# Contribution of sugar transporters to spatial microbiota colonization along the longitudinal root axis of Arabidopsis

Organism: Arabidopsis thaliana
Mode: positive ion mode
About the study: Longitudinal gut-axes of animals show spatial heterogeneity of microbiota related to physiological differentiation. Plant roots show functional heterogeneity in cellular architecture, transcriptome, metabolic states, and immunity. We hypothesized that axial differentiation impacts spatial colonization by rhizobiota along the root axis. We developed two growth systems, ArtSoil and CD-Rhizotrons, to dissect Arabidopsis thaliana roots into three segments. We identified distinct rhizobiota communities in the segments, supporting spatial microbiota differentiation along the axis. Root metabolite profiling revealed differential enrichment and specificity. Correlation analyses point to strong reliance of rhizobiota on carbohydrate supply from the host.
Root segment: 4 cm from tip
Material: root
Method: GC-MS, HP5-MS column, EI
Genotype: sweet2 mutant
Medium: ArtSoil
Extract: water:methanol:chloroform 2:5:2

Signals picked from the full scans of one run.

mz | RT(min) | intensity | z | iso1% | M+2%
174.0 | 11.73 | 1.3e3 | - | - | -
153.0 | 11.73 | 1.2e3 | - | - | -
129.0 | 11.74 | 2.5e3 | - | - | -
157.0 | 11.74 | 1.3e3 | - | - | -
247.0 | 11.75 | 1.5e3 | - | - | -
66.9 | 11.75 | 1.7e3 | - | - | -
447.1 | 11.75 | 1.2e3 | - | - | -
156.0 | 11.76 | 2.1e3 | - | - | -
198.0 | 11.76 | 1.9e3 | - | - | -
110.0 | 11.78 | 4.5e3 | - | - | -
221.0 | 11.78 | 1.5e3 | - | - | -
185.0 | 11.78 | 1.4e3 | - | - | -
184.0 | 11.78 | 3.8e3 | - | - | -
82.0 | 11.78 | 1.4e3 | - | - | -
130.0 | 11.79 | 8.3e3 | - | - | -
70.1 | 11.79 | 5.6e3 | - | - | -
259.0 | 11.79 | 1.5e3 | - | - | -
224.0 | 11.79 | 3.3e3 | - | - | -
279.0 | 11.79 | 1.2e3 | - | - | -
100.0 | 11.79 | 2.2e3 | - | - | -
105.0 | 11.80 | 6.7e3 | - | - | -
115.0 | 11.80 | 3.4e3 | - | - | -
114.0 | 11.80 | 2.1e3 | - | - | -
65.0 | 11.80 | 1.9e3 | - | - | -
205.0 | 11.80 | 1.4e3 | - | - | -
91.0 | 11.80 | 9.2e3 | - | - | -
250.1 | 11.80 | 8.3e3 | 1 | 25 | 12
132.0 | 11.80 | 7.4e3 | - | - | -
103.0 | 11.80 | 6.7e3 | - | - | -
134.0 | 11.80 | 4.4e3 | - | - | -
104.0 | 11.80 | 4.1e3 | - | - | -
299.0 | 11.80 | 2.8e3 | 1 | 25 | 23
144.0 | 11.80 | 2.6e3 | - | - | -
118.0 | 11.80 | 2.1e3 | - | - | -
145.0 | 11.80 | 1.3e3 | - | - | -
84.0 | 11.80 | 7.4e3 | - | - | -
102.0 | 11.80 | 4.2e3 | - | - | -
158.0 | 11.80 | 1.4e3 | - | - | -
146.1 | 11.81 | 6.4e3 | - | - | -
116.0 | 11.81 | 2.7e3 | - | - | -
